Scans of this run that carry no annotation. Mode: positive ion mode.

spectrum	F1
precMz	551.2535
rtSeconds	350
[437.2607, 999]
[438.2581, 286]
[505.2492, 227]
[158.9538, 121]
[415.2762, 114]
[449.2609, 100]
[543.1622, 65]
[467.2764, 62]
[492.2100, 57]
[243.2040, 51]
[431.1754, 51]
[147.0932, 45]
[437.1150, 41]
[403.1809, 38]
[90.9576, 37]
[312.0895, 36]
[431.2545, 36]
[229.1848, 35]
[507.2336, 35]
[471.1977, 34]
[255.1918, 33]
[455.2694, 33]

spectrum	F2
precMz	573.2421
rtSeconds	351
[437.2573, 999]
[438.2684, 376]
[455.2806, 106]
[449.2488, 103]
[505.2409, 97]
[434.3095, 87]
[534.1955, 84]
[181.0678, 78]
[431.2393, 74]
[458.8533, 74]
[368.1757, 69]
[439.6799, 64]
[571.2234, 55]
[522.7119, 54]
[547.2521, 54]
[439.2618, 51]
[343.1047, 49]
[468.2679, 49]
[519.1898, 48]
[237.1372, 45]
[480.1141, 45]
[495.1387, 45]

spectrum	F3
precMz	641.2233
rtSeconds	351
[437.2588, 999]
[438.2682, 575]
[505.2482, 234]
[574.2421, 170]
[164.9133, 129]
[304.8340, 123]
[249.1729, 118]
[140.0525, 116]
[484.6913, 116]
[511.1858, 114]
[560.2186, 114]
[294.1413, 109]
[336.9219, 109]
[367.2242, 109]
[398.9725, 109]
[579.1841, 107]
[307.0164, 104]
[551.2137, 102]
[506.2453, 100]
[440.8557, 95]
[506.1303, 95]
[539.2131, 93]

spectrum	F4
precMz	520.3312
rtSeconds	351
[449.2542, 999]
[184.0598, 928]
[467.2658, 592]
[432.2555, 516]
[431.2393, 504]
[450.2548, 293]
[473.2277, 257]
[477.2579, 212]
[463.6970, 147]
[397.2328, 140]
[413.2705, 136]
[214.1114, 133]
[413.2262, 128]
[104.0877, 117]
[493.2212, 117]
[86.0765, 112]
[433.2429, 109]
[245.0680, 107]
[432.9378, 107]
[124.9815, 102]
[397.2694, 95]
[342.1404, 93]

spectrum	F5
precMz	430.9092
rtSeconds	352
[357.2763, 999]
[226.9372, 210]
[395.2270, 184]
[413.2296, 182]
[358.2804, 139]
[413.7700, 91]
[128.9371, 89]
[119.0707, 85]
[147.1079, 85]
[360.1940, 82]
[223.1566, 78]
[264.9060, 78]
[121.0837, 76]
[391.1597, 76]
[209.1418, 74]
[158.9471, 69]
[120.9774, 65]
[296.8921, 65]
[105.0513, 61]
[396.2329, 61]
[261.1705, 58]
[316.1491, 58]

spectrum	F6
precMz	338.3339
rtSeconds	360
[83.0658, 999]
[97.0825, 591]
[135.0996, 458]
[100.0577, 364]
[81.0501, 329]
[111.0998, 329]
[86.0410, 276]
[97.0460, 276]
[125.0801, 270]
[93.0526, 267]
[107.0687, 243]
[110.0898, 230]
[79.0339, 225]
[109.0830, 223]
[149.1146, 223]
[128.0879, 219]
[95.0656, 191]
[139.0970, 178]
[121.0823, 169]
[321.3099, 162]
[91.0345, 149]
[322.3107, 147]

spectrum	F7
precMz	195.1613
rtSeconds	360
[135.0287, 999]
[107.0298, 278]
[139.9827, 179]
[169.1192, 150]
[109.0515, 117]
[124.0761, 108]
[83.0307, 104]
[91.0341, 97]
[84.9342, 95]
[79.0346, 90]
[107.9443, 88]
[139.0997, 86]
[108.0350, 75]
[139.0706, 68]
[147.0430, 55]

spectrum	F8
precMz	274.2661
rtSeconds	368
[274.2637, 999]
[256.2611, 264]
[123.0602, 132]
[187.2147, 132]
[118.0677, 119]
[230.2383, 113]
[141.0319, 111]
[90.9577, 87]
[208.0632, 82]
[180.9327, 69]

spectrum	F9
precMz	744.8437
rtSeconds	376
[200.9408, 999]
[404.9153, 196]
[201.9426, 172]
[336.9196, 148]
[226.9374, 143]
[415.2877, 143]
[486.1917, 135]
[477.9975, 130]
[523.1907, 106]
[592.8424, 103]
[603.1517, 103]
[120.9732, 98]
[396.8229, 98]
[103.9882, 95]
[438.8821, 95]
[310.9201, 92]
[416.2816, 90]
[191.0159, 87]
[343.2473, 87]
[408.1660, 87]
[582.7372, 85]
[301.1657, 82]

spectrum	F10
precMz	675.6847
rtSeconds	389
[200.9404, 999]
[336.9278, 169]
[321.3102, 106]
[200.9784, 105]
[158.9491, 97]
[184.8757, 95]
[560.4198, 89]
[191.1687, 78]
[166.0774, 75]
[268.9496, 69]
[296.2333, 68]
[404.9307, 68]
[193.0738, 65]
[232.9016, 65]
[201.9368, 63]
[226.9430, 61]
[472.8944, 60]
[83.0650, 58]
[332.9077, 57]
[335.1350, 57]
[200.1586, 55]
[268.2542, 55]

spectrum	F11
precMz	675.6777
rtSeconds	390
[200.9409, 999]
[90.9557, 215]
[338.3295, 215]
[226.9403, 193]
[336.9155, 183]
[294.8570, 180]
[560.8165, 129]
[142.1063, 119]
[321.3085, 117]
[198.0429, 112]
[292.1879, 112]
[401.0086, 112]
[100.0603, 109]
[128.0876, 104]
[298.0187, 104]
[319.1595, 104]
[83.0695, 101]
[128.9389, 101]
[239.0875, 101]
[278.1800, 101]
[165.0025, 96]
[355.9915, 96]

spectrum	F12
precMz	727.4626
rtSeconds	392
[727.4651, 999]
[320.8576, 211]
[344.8410, 122]
[90.9560, 116]
[163.8919, 110]
[430.9020, 110]
[328.1886, 106]
[128.9338, 102]
[252.8640, 93]
[321.8645, 91]
[352.9087, 87]
[476.8733, 83]
[607.2266, 79]
[337.2189, 77]
[357.8063, 77]
[382.9165, 77]
[548.8577, 75]
[226.9424, 73]
[341.0974, 73]
[388.8173, 73]
[388.8546, 71]
[378.9183, 69]

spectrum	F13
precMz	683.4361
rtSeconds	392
[683.4356, 999]
[346.7841, 127]
[162.9766, 112]
[540.8120, 102]
[410.9227, 100]
[200.9388, 95]
[352.8887, 95]
[109.0769, 93]
[142.1083, 93]
[277.0840, 93]
[345.2223, 93]
[442.9798, 93]
[310.9222, 90]
[167.0438, 88]
[303.1103, 88]
[372.9172, 88]
[681.4748, 88]
[413.1133, 85]
[597.2871, 85]
[299.0522, 83]
[401.2387, 83]
[170.0412, 80]

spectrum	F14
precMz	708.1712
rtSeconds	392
[226.9389, 999]
[158.9479, 688]
[437.1966, 671]
[152.0518, 573]
[185.8796, 508]
[300.8889, 500]
[372.8839, 475]
[582.8712, 450]
[226.8654, 409]
[184.8733, 352]
[301.2092, 352]
[616.9567, 336]
[284.8145, 327]
[192.0704, 303]
[368.8734, 295]
[198.0575, 287]
[269.8610, 278]
[368.2406, 278]
[403.2052, 270]
[439.2091, 254]
[254.8886, 237]
[200.9424, 221]

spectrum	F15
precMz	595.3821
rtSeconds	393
[595.3828, 999]
[252.8690, 331]
[200.9383, 317]
[409.1013, 182]
[410.0907, 166]
[200.0946, 149]
[249.1396, 116]
[320.8581, 116]
[510.2813, 109]
[326.8942, 107]
[408.3240, 107]
[121.0129, 95]
[187.0937, 95]
[257.0080, 90]
[122.9310, 88]
[74.9815, 85]
[223.1219, 85]
[593.3524, 85]
[158.9458, 80]
[368.9483, 80]
[525.3561, 80]
[184.8820, 78]

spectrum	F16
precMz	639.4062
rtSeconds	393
[639.4048, 999]
[200.9416, 197]
[437.1844, 134]
[219.1677, 119]
[301.1357, 119]
[609.2298, 119]
[161.9774, 115]
[164.9063, 107]
[303.2236, 105]
[262.9140, 100]
[430.9170, 97]
[463.2711, 97]
[117.0774, 88]
[139.0972, 80]
[176.0515, 80]
[507.0761, 80]
[232.8980, 78]
[290.8675, 78]
[436.8463, 78]
[636.4371, 78]
[637.4074, 78]
[300.1931, 76]

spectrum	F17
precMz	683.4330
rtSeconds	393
[683.4364, 999]
[128.9394, 94]
[364.8361, 86]
[280.8937, 72]
[357.2689, 72]
[336.9150, 71]
[184.8772, 61]
[414.7785, 61]
[135.1020, 59]
[680.4260, 57]
[349.2070, 56]
[351.1549, 56]
[327.2396, 54]
[479.9489, 54]
[566.3445, 54]
[200.9155, 52]
[657.4046, 47]
[667.4109, 47]
[221.1005, 45]
[190.9104, 42]
[466.0195, 42]
[547.4891, 42]

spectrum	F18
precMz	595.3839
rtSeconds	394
[595.3843, 999]
[253.8692, 111]
[252.8664, 106]
[311.2857, 90]
[509.2852, 83]
[320.8611, 73]
[452.2242, 70]
[121.0098, 59]
[245.0966, 59]
[200.9631, 58]
[90.9479, 51]
[593.3859, 50]
[326.8258, 49]
[593.5776, 49]
[393.0424, 46]
[190.9208, 44]
[592.3844, 44]
[312.3166, 42]
[375.0661, 41]
[411.2518, 41]
[420.9984, 41]
[226.8532, 40]

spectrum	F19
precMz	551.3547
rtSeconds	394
[551.3559, 999]
[184.8754, 115]
[264.9278, 78]
[78.0729, 76]
[345.2372, 72]
[360.3372, 72]
[343.2108, 70]
[417.1181, 63]
[299.2241, 61]
[218.0505, 55]
[249.2084, 52]
[549.3745, 51]
[210.1243, 48]
[379.2145, 48]
[156.9326, 46]
[437.2635, 43]
[346.8569, 42]
[372.1224, 42]
[366.9307, 36]
[466.2497, 34]
[496.2213, 34]
[310.9141, 33]

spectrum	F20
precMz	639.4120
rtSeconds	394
[639.4072, 999]
[232.9014, 93]
[128.9330, 91]
[573.2311, 86]
[200.9497, 85]
[90.9589, 83]
[637.4104, 83]
[176.0557, 73]
[264.9233, 73]
[577.1716, 73]
[636.8781, 68]
[206.9659, 65]
[302.0180, 65]
[162.9754, 61]
[247.0573, 58]
[458.8928, 58]
[432.9456, 56]
[198.9607, 55]
[254.9064, 55]
[459.7933, 51]
[184.8802, 50]
[311.1113, 48]

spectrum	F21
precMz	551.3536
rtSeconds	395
[551.3553, 999]
[330.8846, 123]
[209.0493, 119]
[226.9551, 113]
[279.1152, 113]
[287.1412, 107]
[90.9597, 95]
[346.2483, 95]
[161.0040, 92]
[180.9798, 76]
[293.1073, 76]
[507.8513, 76]
[186.8702, 74]
[549.3158, 74]
[199.0762, 70]
[245.1002, 68]
[283.2778, 68]
[167.1228, 66]
[355.0673, 64]
[326.9194, 60]
[230.9178, 58]
[321.1379, 49]

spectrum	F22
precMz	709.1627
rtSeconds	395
[707.1739, 999]
[709.1606, 505]
[200.9449, 415]
[213.0417, 184]
[217.1528, 125]
[705.3329, 111]
[693.2903, 104]
[437.2144, 102]
[226.9413, 100]
[520.8250, 97]
[106.9485, 95]
[378.2333, 95]
[400.7397, 93]
[414.7747, 93]
[158.9490, 91]
[232.8996, 86]
[233.0991, 86]
[299.9718, 86]
[438.1877, 86]
[582.8060, 84]
[352.9082, 79]
[128.9377, 77]

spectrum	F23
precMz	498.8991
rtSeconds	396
[90.9582, 999]
[158.9482, 642]
[226.9393, 468]
[184.8803, 214]
[184.0593, 148]
[435.2337, 124]
[473.2079, 124]
[437.2183, 108]
[200.9560, 106]
[441.4034, 103]
[188.9021, 95]
[351.1402, 92]
[101.0520, 85]
[229.0768, 85]
[268.2476, 82]
[226.8624, 71]
[339.1333, 71]
[423.0025, 71]
[223.9107, 66]
[437.1737, 63]
[496.5178, 61]
[203.8872, 53]

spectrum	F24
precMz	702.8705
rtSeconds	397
[226.9398, 999]
[158.9496, 360]
[264.9228, 111]
[362.3262, 85]
[320.8557, 69]
[554.9750, 65]
[132.9811, 60]
[292.9500, 60]
[699.4534, 58]
[294.8587, 53]
[431.1621, 53]
[662.9658, 51]
[701.2111, 51]
[302.0470, 49]
[226.8649, 47]
[379.2847, 47]
[400.2445, 46]
[90.9590, 44]
[635.4366, 44]
[700.5286, 44]
[160.9916, 43]
[506.2352, 43]

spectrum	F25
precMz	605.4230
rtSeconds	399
[200.9394, 999]
[605.4211, 350]
[128.9334, 91]
[336.9218, 77]
[158.9506, 71]
[360.8480, 67]
[440.3509, 61]
[209.0038, 56]
[232.9038, 55]
[336.9628, 53]
[543.2250, 53]
[160.9722, 50]
[252.8689, 50]
[283.2523, 50]
[528.2902, 49]
[226.9328, 48]
[268.9337, 46]
[416.2733, 46]
[406.6963, 44]
[337.1581, 42]
[264.9206, 41]
[300.8877, 38]

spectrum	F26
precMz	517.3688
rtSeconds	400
[517.3670, 999]
[128.9357, 302]
[245.9245, 164]
[514.4057, 146]
[515.3283, 105]
[210.1752, 99]
[239.0363, 94]
[424.7675, 87]
[198.1372, 85]
[485.2806, 85]
[313.2887, 83]
[184.8753, 78]
[344.7973, 78]
[428.0840, 76]
[190.0787, 74]
[315.1896, 74]
[300.0610, 65]
[264.8519, 63]
[408.7646, 58]
[299.0707, 54]

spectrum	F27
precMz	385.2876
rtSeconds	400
[385.2874, 999]
[184.8741, 130]
[264.1681, 100]
[160.0073, 98]
[327.1398, 84]
[167.0419, 68]
[144.9744, 66]
[383.2834, 58]
[119.0689, 56]
[200.8461, 52]
[299.0509, 50]

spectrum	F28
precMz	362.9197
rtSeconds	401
[90.9576, 999]
[158.9486, 330]
[226.9423, 189]
[184.8714, 90]
[191.1273, 62]
[164.9969, 60]
[252.8751, 60]
[209.0834, 52]
[361.3187, 48]
[361.2281, 44]
[78.9789, 43]
[228.1718, 43]
[361.2574, 43]
[318.1396, 35]
[297.1954, 31]
[302.8396, 31]
[236.8837, 28]

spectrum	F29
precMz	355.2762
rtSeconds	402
[355.2782, 999]
[149.0511, 159]
[236.1323, 113]
[96.9951, 105]
[133.0517, 103]
[147.0665, 96]
[169.0869, 96]
[195.1245, 96]
[88.9837, 90]
[90.9585, 90]
[131.0410, 84]
[80.9606, 78]
[103.0004, 78]
[203.1247, 78]
[125.0838, 76]
[184.8767, 76]
[108.0705, 74]
[193.1066, 74]
[77.9856, 72]
[128.9361, 72]
[135.0998, 68]
[225.1532, 68]

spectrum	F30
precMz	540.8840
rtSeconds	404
[200.9405, 999]
[311.2867, 305]
[256.2542, 130]
[284.2906, 122]
[285.2800, 115]
[226.8681, 93]
[336.9160, 92]
[283.2535, 78]
[257.2560, 67]
[102.0749, 66]
[538.5189, 62]
[537.3352, 49]
[241.0328, 46]
[132.9736, 42]
[302.3011, 41]
[184.8762, 40]
[320.8559, 39]
[539.1707, 39]
[252.8766, 38]
[150.9664, 36]
[163.0173, 36]
[405.2664, 35]

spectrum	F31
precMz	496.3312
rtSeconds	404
[226.9403, 999]
[90.9571, 532]
[158.9494, 497]
[496.3336, 246]
[83.0396, 129]
[109.0861, 75]
[358.1519, 75]
[389.1762, 71]
[362.9165, 64]
[478.3885, 63]
[451.3131, 59]
[164.9029, 58]
[224.8699, 50]
[260.1099, 48]
[311.2819, 47]
[383.2080, 47]
[294.9479, 46]
[301.2647, 46]
[493.2310, 46]
[367.1234, 44]
[357.1386, 42]
[494.5591, 42]

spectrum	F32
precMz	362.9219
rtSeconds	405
[90.9574, 999]
[158.9516, 447]
[226.9415, 173]
[184.8781, 142]
[251.0379, 78]
[91.9611, 77]
[133.0518, 75]
[266.2348, 72]
[236.9600, 63]
[360.3152, 60]
[361.2614, 58]
[113.0457, 56]
[92.9611, 53]
[290.1072, 50]
[309.1538, 50]
[361.1727, 50]
[361.2246, 44]

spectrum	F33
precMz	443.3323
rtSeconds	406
[443.3311, 999]
[376.3145, 106]
[123.0285, 103]
[81.0487, 86]
[128.9367, 74]
[319.1260, 72]
[89.0509, 68]
[213.0376, 62]
[190.0062, 59]
[377.3211, 52]
[256.1175, 51]
[372.2349, 45]
[174.9363, 43]
[271.0314, 42]
[440.4216, 38]

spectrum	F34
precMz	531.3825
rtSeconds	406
[531.3840, 999]
[90.9582, 273]
[200.9434, 159]
[526.4755, 98]
[273.1756, 86]
[311.2919, 86]
[226.9413, 82]
[348.7846, 68]
[528.9601, 64]
[529.1968, 61]
[226.8707, 57]
[283.2629, 56]
[272.9689, 54]
[346.7799, 53]
[128.9376, 52]
[229.1342, 52]
[250.1755, 50]
[325.1346, 50]
[80.9307, 49]
[83.0383, 46]
[256.2514, 45]
[303.1516, 45]

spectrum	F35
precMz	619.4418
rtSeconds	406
[619.4395, 999]
[333.9491, 147]
[242.9302, 134]
[275.1243, 132]
[461.1985, 118]
[348.7841, 107]
[251.1042, 105]
[384.7030, 105]
[584.3426, 103]
[513.4232, 100]
[184.9714, 96]
[331.9446, 96]
[503.2043, 96]
[174.9478, 89]
[353.9415, 89]
[538.0035, 89]
[158.9568, 87]
[250.1672, 87]
[274.9330, 85]
[125.9717, 82]
[128.9385, 82]
[227.1986, 82]

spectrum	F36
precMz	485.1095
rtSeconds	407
[485.1080, 999]
[437.2510, 116]
[158.9508, 112]
[229.2231, 88]
[224.0800, 76]
[404.3589, 73]
[90.9554, 72]
[373.2883, 72]
[88.0543, 70]
[450.2556, 65]
[283.2634, 64]
[147.0386, 62]
[128.9320, 59]
[442.7750, 54]
[226.0308, 52]
[228.2145, 52]
[226.9387, 51]
[311.2904, 51]
[352.9557, 51]
[149.0348, 48]
[257.2558, 47]
[292.2577, 47]

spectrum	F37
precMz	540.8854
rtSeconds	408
[200.9405, 999]
[256.2547, 135]
[312.2872, 132]
[252.8688, 124]
[284.2867, 115]
[311.2919, 114]
[257.2566, 98]
[309.2695, 94]
[256.0484, 82]
[90.9576, 67]
[226.8642, 61]
[102.0744, 60]
[266.8546, 60]
[320.8529, 59]
[142.0465, 57]
[274.2794, 57]
[294.8628, 54]
[167.0188, 53]
[283.2636, 52]
[320.1997, 52]
[538.5630, 51]
[370.2534, 49]

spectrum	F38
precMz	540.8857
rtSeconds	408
[200.9390, 999]
[256.2540, 400]
[311.2847, 304]
[284.2826, 183]
[158.9539, 101]
[283.2429, 91]
[226.8666, 85]
[274.2681, 84]
[129.9738, 80]
[184.8696, 68]
[285.2924, 63]
[407.2456, 62]
[313.2984, 58]
[320.8561, 58]
[90.9584, 53]
[336.9172, 48]
[312.2883, 47]
[538.5250, 47]
[539.3548, 47]
[207.0179, 45]
[257.2630, 42]
[288.8456, 38]

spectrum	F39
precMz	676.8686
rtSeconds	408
[200.9387, 999]
[336.9200, 340]
[404.9087, 241]
[226.9364, 118]
[158.9489, 115]
[673.5296, 77]
[231.1376, 72]
[92.0417, 70]
[505.0966, 66]
[615.4068, 66]
[414.1032, 65]
[338.9322, 62]
[259.1177, 60]
[90.9588, 57]
[268.9393, 57]
[310.9225, 56]
[443.0237, 55]
[471.2491, 53]
[430.8325, 52]
[424.7640, 51]
[560.4604, 51]
[320.8712, 48]

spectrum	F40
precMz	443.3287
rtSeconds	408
[443.3315, 999]
[302.8525, 107]
[341.0196, 78]
[128.9363, 75]
[262.8562, 72]
[385.2862, 66]
[441.3020, 60]
[359.0189, 59]
[374.2432, 59]
[115.0578, 53]
[379.2359, 53]
[360.0779, 50]
[441.3354, 48]
[375.2128, 47]
[170.9518, 45]
[184.8765, 42]
[165.0777, 39]
[342.9539, 36]
[244.8478, 35]

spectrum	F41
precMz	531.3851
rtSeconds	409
[531.3788, 999]
[283.2481, 403]
[284.2572, 285]
[226.9392, 181]
[200.9405, 144]
[90.9566, 142]
[158.9473, 112]
[318.9419, 110]
[313.3040, 102]
[349.1734, 100]
[240.2238, 92]
[256.2515, 92]
[528.4854, 84]
[261.0529, 76]
[415.7831, 76]
[250.1666, 72]
[311.2632, 72]
[346.7932, 72]
[148.9660, 70]
[529.8143, 70]
[133.9673, 68]
[257.9950, 68]

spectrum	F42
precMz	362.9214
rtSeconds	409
[90.9576, 999]
[158.9494, 254]
[226.9419, 109]
[184.8795, 87]
[182.8804, 49]
[232.1262, 44]
[81.0493, 38]
[360.3406, 38]
[237.8687, 37]
[181.1463, 36]
[275.1833, 29]
[349.1884, 26]
[209.1122, 23]

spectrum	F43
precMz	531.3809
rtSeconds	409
[531.3845, 999]
[283.2535, 307]
[158.9469, 173]
[90.9566, 149]
[200.9402, 146]
[233.0023, 93]
[284.2584, 85]
[128.9755, 83]
[151.0575, 59]
[228.2175, 54]
[157.0134, 51]
[496.3185, 49]
[266.1664, 48]
[333.1517, 48]
[288.0586, 46]
[350.1791, 46]
[347.2529, 45]
[333.8560, 44]
[326.9376, 42]
[226.9414, 41]
[242.2345, 39]
[190.9113, 38]

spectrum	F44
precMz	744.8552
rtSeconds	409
[200.9387, 999]
[336.9215, 608]
[404.9143, 153]
[226.9312, 79]
[158.9479, 72]
[704.3168, 70]
[499.1557, 65]
[337.9299, 52]
[424.8412, 51]
[128.9389, 50]
[438.1932, 49]
[474.7302, 47]
[479.2440, 46]
[90.9564, 45]
[201.9417, 45]
[472.8969, 45]
[605.5452, 43]
[632.2875, 43]
[107.0673, 42]
[394.8892, 41]
[290.8486, 40]
[377.2415, 40]

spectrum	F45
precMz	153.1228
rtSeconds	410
[153.1236, 999]
[96.0629, 157]
[123.0821, 60]
[109.0557, 46]
[111.0734, 45]
[125.0889, 44]
[98.0649, 40]
[97.0729, 39]
[99.0584, 34]
[94.0480, 33]
[82.0462, 29]
[93.0281, 27]

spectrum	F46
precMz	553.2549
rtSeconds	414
[553.2541, 999]
[550.6298, 151]
[419.1774, 100]
[551.6352, 72]
[226.9398, 62]
[287.3031, 34]
[268.2655, 30]
[299.3366, 20]
[551.4047, 20]
[288.2109, 20]
[311.2916, 20]
[158.9508, 19]
[283.2772, 19]
[495.2426, 19]
[80.9256, 18]
[314.1374, 18]
[229.1060, 18]
[485.0844, 17]
[284.8082, 16]
[376.3222, 16]
[405.3314, 16]
[355.0678, 15]

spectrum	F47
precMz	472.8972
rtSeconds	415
[200.9402, 999]
[471.3261, 898]
[134.9882, 129]
[141.9442, 121]
[96.0647, 113]
[138.9264, 94]
[145.0876, 90]
[241.2271, 90]
[83.0402, 88]
[455.3359, 80]
[158.9530, 70]
[185.8756, 70]
[265.1382, 70]
[300.1010, 70]
[206.9958, 62]
[214.2172, 62]
[471.2060, 51]
[267.9789, 41]

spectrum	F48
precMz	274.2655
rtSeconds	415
[274.2674, 999]
[256.2513, 154]
[88.0571, 151]
[254.2339, 148]
[150.0895, 64]
[234.1518, 61]
[102.0756, 54]
[106.0688, 54]
[235.0824, 50]
[102.0036, 45]
[257.2522, 44]
[206.0027, 31]
[80.9288, 27]

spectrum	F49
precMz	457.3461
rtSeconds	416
[457.3475, 999]
[184.8777, 334]
[252.8633, 290]
[83.0357, 129]
[417.1969, 122]
[158.0928, 119]
[119.0721, 116]
[186.8832, 104]
[120.9711, 101]
[284.2447, 96]
[319.0475, 96]
[319.0949, 93]
[263.9389, 88]
[249.1362, 75]
[210.1713, 62]
[273.1063, 62]
[276.1807, 62]
[263.1870, 54]
[338.2520, 52]

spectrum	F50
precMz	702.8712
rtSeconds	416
[226.9406, 999]
[158.9503, 236]
[90.9582, 200]
[699.4653, 106]
[200.9364, 72]
[362.9207, 64]
[701.3627, 54]
[226.8719, 52]
[294.8591, 48]
[430.8408, 46]
[430.9123, 46]
[227.9448, 44]
[362.8416, 41]
[294.9275, 40]
[700.4771, 40]
[370.8762, 38]
[378.9088, 37]
[699.3511, 35]
[101.1251, 34]
[632.2406, 34]
[341.9534, 33]
[336.9237, 33]

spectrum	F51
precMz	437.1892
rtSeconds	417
[437.1877, 999]
[184.8775, 451]
[252.8682, 142]
[366.9713, 78]
[320.8555, 74]
[192.1219, 73]
[202.8938, 69]
[371.2325, 69]
[162.9859, 66]
[201.1477, 66]
[369.2062, 66]
[195.1054, 64]
[220.1294, 60]
[232.0456, 60]
[371.1617, 59]
[394.2957, 57]
[237.0983, 55]
[268.1132, 55]
[389.2957, 55]
[182.8822, 48]
[249.0973, 48]
[253.8640, 47]

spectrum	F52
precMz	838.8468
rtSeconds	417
[226.9413, 999]
[362.9206, 368]
[430.9104, 279]
[498.8941, 72]
[836.5756, 72]
[294.9312, 57]
[835.5765, 55]
[336.9236, 54]
[90.9566, 50]
[430.8365, 44]
[301.2236, 42]
[158.9473, 40]
[200.9482, 32]
[300.8924, 31]
[521.1812, 29]
[620.4013, 29]
[362.8471, 28]
[396.0419, 28]
[423.8696, 28]
[531.8768, 27]
[242.9328, 26]
[390.2267, 26]

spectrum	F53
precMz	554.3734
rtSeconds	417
[554.3764, 999]
[90.9582, 257]
[552.6326, 230]
[551.3085, 208]
[216.9083, 200]
[311.2952, 151]
[551.6200, 146]
[419.1669, 143]
[153.0340, 140]
[336.9160, 132]
[488.1118, 130]
[268.2760, 127]
[117.0732, 124]
[552.3267, 124]
[550.6307, 122]
[103.0203, 113]
[137.0255, 113]
[285.0550, 111]
[499.0395, 111]
[536.3394, 111]
[219.0130, 108]
[436.8712, 105]

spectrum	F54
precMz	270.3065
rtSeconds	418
[270.3051, 999]
[186.2078, 310]
[254.2413, 128]
[109.0919, 89]
[124.0720, 87]
[102.1106, 83]
[185.1965, 82]
[100.0564, 73]
[197.0923, 73]
[107.0407, 71]
[267.0951, 71]
[132.9715, 69]
[212.1074, 69]
[126.0743, 64]
[167.0680, 62]
[133.0995, 59]
[187.2179, 46]
[229.0182, 44]

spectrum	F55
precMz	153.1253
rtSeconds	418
[153.1235, 999]
[96.0624, 184]
[125.0896, 140]
[111.0721, 104]
[112.0773, 46]
[124.0731, 43]
[98.0637, 30]
[82.0465, 29]
[83.0393, 24]
[122.0652, 23]
[122.0420, 18]
[135.0377, 18]
[79.0335, 17]
[94.0460, 16]
[137.0908, 15]
[110.0518, 15]

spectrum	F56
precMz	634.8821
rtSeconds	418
[226.9392, 999]
[90.9575, 432]
[158.9482, 372]
[294.8523, 164]
[362.9177, 148]
[633.1438, 95]
[226.8674, 88]
[209.0751, 79]
[312.2852, 71]
[244.9560, 63]
[349.0435, 61]
[447.3768, 61]
[340.3535, 58]
[575.3638, 54]
[259.9532, 53]
[283.2571, 50]
[404.7335, 49]
[159.9573, 48]
[254.0003, 46]
[294.9249, 46]
[216.9112, 45]
[251.1147, 45]

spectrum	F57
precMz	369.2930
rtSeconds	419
[369.2927, 999]
[184.8744, 205]
[107.0650, 86]
[179.0531, 86]
[100.0958, 84]
[200.9439, 76]
[165.0315, 74]
[252.8765, 64]
[299.9135, 64]
[201.0788, 52]
[186.8725, 50]
[312.3142, 50]
[321.3717, 48]

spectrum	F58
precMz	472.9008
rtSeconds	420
[200.9405, 999]
[471.3321, 176]
[413.8862, 134]
[82.9289, 131]
[181.1655, 99]
[132.9457, 89]
[134.0017, 89]
[209.0657, 89]
[159.0240, 79]
[158.9447, 77]
[176.9585, 74]
[185.1039, 72]
[130.9520, 69]
[407.2029, 62]
[471.2683, 62]
[415.3069, 59]
[320.2843, 57]
[364.1545, 52]
[216.0845, 50]

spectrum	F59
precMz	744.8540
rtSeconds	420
[200.9399, 999]
[336.9188, 573]
[226.9351, 183]
[404.9118, 175]
[90.9589, 107]
[158.9521, 94]
[404.8315, 46]
[338.9323, 44]
[650.8710, 44]
[270.9666, 44]
[741.3937, 44]
[252.8612, 42]
[375.0786, 37]
[409.2259, 36]
[268.8613, 35]
[471.9502, 33]
[676.4419, 32]
[432.9547, 32]
[336.8334, 31]
[501.1444, 31]
[480.8581, 30]
[498.9282, 30]

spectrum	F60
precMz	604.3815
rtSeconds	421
[604.3813, 999]
[200.9412, 741]
[602.3657, 95]
[128.9360, 89]
[336.9188, 69]
[192.9110, 41]
[548.3185, 39]
[226.9418, 35]
[264.9201, 35]
[352.8379, 35]
[333.2667, 33]
[354.8229, 32]
[601.4427, 31]
[205.7773, 29]
[546.2969, 29]
[475.2680, 27]
[163.8964, 26]
[571.4122, 26]
[321.1672, 25]
[239.0731, 24]
[158.9523, 23]
[537.7888, 23]

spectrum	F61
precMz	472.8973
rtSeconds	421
[200.9406, 999]
[471.3321, 656]
[90.9570, 317]
[226.9393, 166]
[158.9504, 154]
[140.9447, 126]
[429.2965, 109]
[82.9685, 84]
[134.9884, 72]
[184.8739, 72]
[344.1000, 71]
[203.0994, 69]
[239.0916, 69]
[470.1685, 63]
[417.2887, 61]
[162.9284, 38]

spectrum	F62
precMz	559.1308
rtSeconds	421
[559.1277, 999]
[90.9586, 97]
[311.2913, 65]
[301.2024, 55]
[226.9398, 45]
[283.2556, 40]
[184.8730, 40]
[285.0089, 31]
[128.9389, 30]
[80.9297, 30]
[159.9534, 28]
[357.1516, 27]
[158.9534, 26]
[355.0606, 25]
[218.9035, 23]
[82.9256, 23]
[162.0180, 21]
[258.9014, 21]
[220.0922, 21]
[356.2370, 21]
[405.2884, 21]
[557.4439, 20]

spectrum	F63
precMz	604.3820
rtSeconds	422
[604.3796, 999]
[200.9407, 257]
[602.3682, 97]
[90.9591, 43]
[548.3233, 43]
[601.4832, 27]
[473.2898, 22]
[174.9417, 19]
[292.8695, 18]
[230.9112, 17]
[601.2730, 17]
[543.4486, 17]
[226.9420, 16]
[601.4413, 16]
[202.9594, 15]
[329.2390, 15]
[128.9388, 14]
[226.9892, 14]
[397.0311, 14]
[404.9112, 14]
[305.1573, 14]
[549.2943, 14]

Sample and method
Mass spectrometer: maXis
Extract: methanol
Method: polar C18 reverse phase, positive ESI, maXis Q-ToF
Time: 72 h anaerobic incubation
Medium: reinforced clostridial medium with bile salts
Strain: Prevotella bivia DNF00188
Run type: medium control
Project: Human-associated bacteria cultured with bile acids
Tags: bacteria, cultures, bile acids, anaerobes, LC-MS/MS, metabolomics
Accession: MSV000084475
